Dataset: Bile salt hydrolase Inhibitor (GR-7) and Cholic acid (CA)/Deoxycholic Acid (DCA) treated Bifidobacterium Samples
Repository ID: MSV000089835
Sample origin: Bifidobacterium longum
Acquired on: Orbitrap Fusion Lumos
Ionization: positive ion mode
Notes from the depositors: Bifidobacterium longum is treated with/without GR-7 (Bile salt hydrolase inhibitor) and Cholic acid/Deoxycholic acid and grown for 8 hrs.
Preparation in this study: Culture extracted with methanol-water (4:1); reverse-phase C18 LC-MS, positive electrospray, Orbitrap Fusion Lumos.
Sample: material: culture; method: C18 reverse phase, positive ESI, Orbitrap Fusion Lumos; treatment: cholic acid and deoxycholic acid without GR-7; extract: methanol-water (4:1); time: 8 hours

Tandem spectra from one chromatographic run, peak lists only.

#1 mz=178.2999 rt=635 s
(110.147,964) (134.867,1000)

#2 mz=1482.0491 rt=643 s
(130.983,557) (201.145,655) (213.919,712) (251.941,810) (298.955,792) (346.086,737) (439.275,727) (738.375,821)
(1027.441,1000) (1236.927,861)

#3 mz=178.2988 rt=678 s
(51.023,1000)

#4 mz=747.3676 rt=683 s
(87.947,830) (95.903,791) (106.915,720) (149.148,799) (161.900,849) (208.830,862) (311.273,827) (329.058,848)
(385.180,1000) (428.216,817) (638.612,792) (674.734,841)

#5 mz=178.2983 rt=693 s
(50.030,1000) (52.080,816) (79.940,888) (146.083,887)

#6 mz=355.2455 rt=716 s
(150.035,32) (230.090,36) (282.124,41) (355.245,1000)

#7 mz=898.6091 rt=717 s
(99.064,69) (101.912,72) (117.142,76) (133.086,412) (139.152,87) (167.794,88) (219.123,114) (247.205,114)
(291.232,374) (327.201,145) (361.889,113) (375.308,96) (444.968,109) (528.749,111) (540.067,108) (601.522,125)
(778.730,122) (826.401,122) (881.585,487) (885.515,116) (898.609,1000)

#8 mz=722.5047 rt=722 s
(84.987,56) (85.102,103) (87.045,155) (89.060,721) (121.066,92) (131.071,116) (133.087,537) (147.081,52)
(149.097,62) (175.097,62) (176.939,55) (177.113,191) (191.108,68) (193.004,60) (247.207,319) (273.223,64)
(291.234,549) (335.260,134) (579.341,62) (608.171,65) (705.483,753) (722.509,1000)

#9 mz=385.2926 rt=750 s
(70.065,70) (136.937,53) (197.823,56) (207.871,49) (385.293,1000)

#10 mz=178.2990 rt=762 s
(58.058,733) (91.054,799) (94.100,703) (131.019,925) (134.097,1000) (155.179,833)

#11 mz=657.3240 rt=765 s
(89.984,20) (105.033,183) (108.016,19) (138.951,17) (229.035,20) (355.363,25) (485.766,19) (601.265,36)
(640.322,51) (657.326,1000)

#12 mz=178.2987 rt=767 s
(94.113,585) (95.094,636) (123.841,585) (134.096,1000)

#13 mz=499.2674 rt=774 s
(107.886,20) (142.939,59) (224.236,25) (288.805,21) (315.365,24) (425.983,26) (482.184,25) (499.268,1000)

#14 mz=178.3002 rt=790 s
(58.044,443) (134.096,1000) (149.120,593) (155.053,805) (167.951,477)

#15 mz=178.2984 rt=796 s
(87.054,207) (134.096,1000) (149.120,532) (163.817,232)

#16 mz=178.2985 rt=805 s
(54.909,92) (116.970,82) (134.096,1000) (149.120,570) (155.053,152) (163.136,208) (174.180,94)

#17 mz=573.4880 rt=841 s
(81.070,161) (93.070,70) (95.085,166) (109.101,72) (164.119,55) (223.838,56) (253.213,64) (338.132,61)
(464.528,62) (515.325,66) (573.488,1000)

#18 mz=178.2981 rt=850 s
(99.996,52) (100.096,55) (121.088,135) (124.131,49) (130.117,54) (132.880,48) (134.096,1000) (135.104,74)
(138.944,47) (149.120,504) (162.128,48) (163.136,188)

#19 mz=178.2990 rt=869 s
(74.966,71) (116.963,62) (120.081,70) (121.089,137) (134.096,1000) (135.104,85) (144.865,58) (149.120,511)
(163.135,224) (163.211,60)

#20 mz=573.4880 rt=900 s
(79.054,138) (80.898,87) (81.070,343) (90.124,107) (93.070,170) (95.085,251) (109.101,153) (134.073,101)
(141.978,113) (148.917,101) (191.117,110) (403.397,100) (462.986,102) (523.611,95) (573.488,1000)

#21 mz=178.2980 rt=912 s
(75.904,54) (102.890,48) (121.089,84) (134.096,1000) (135.104,112) (136.929,60) (149.120,599) (163.136,242)

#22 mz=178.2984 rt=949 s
(50.055,44) (59.919,42) (70.980,43) (121.089,98) (134.096,1000) (135.104,70) (149.120,486) (162.128,61)
(163.136,209)

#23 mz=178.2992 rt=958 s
(70.937,52) (109.856,48) (121.089,113) (131.087,51) (134.096,1000) (135.104,106) (149.120,524) (161.841,47)
(163.136,198)

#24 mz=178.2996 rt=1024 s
(56.991,45) (59.952,43) (115.971,43) (121.089,57) (134.096,1000) (135.104,61) (149.120,467) (163.136,208)

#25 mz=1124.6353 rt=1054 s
(111.116,74) (120.081,122) (150.877,89) (165.037,86) (170.987,81) (193.170,90) (360.650,101) (372.721,105)
(455.267,176) (583.323,333) (682.393,153) (781.459,465) (868.558,111) (893.800,106) (924.128,109) (926.497,1000)
(1109.890,121) (1124.629,692)

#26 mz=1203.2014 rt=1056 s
(113.883,246) (130.971,274) (148.830,347) (171.220,325) (309.816,462) (417.220,537) (419.679,418) (420.687,483)
(546.422,469) (1203.200,1000)

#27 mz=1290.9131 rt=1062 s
(120.868,279) (137.072,259) (172.164,273) (213.227,324) (218.191,285) (268.887,313) (391.686,346) (529.105,384)
(802.008,344) (959.388,580) (991.196,365) (1050.556,409) (1183.551,442) (1247.638,1000)

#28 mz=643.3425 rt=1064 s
(84.979,39) (110.071,121) (119.037,41) (132.968,40) (220.862,53) (235.119,125) (239.169,43) (249.145,41)
(277.749,46) (533.154,43) (546.291,93) (617.904,47) (621.992,44) (643.342,1000)

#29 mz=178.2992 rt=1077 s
(64.079,467) (75.026,1000) (128.074,440)
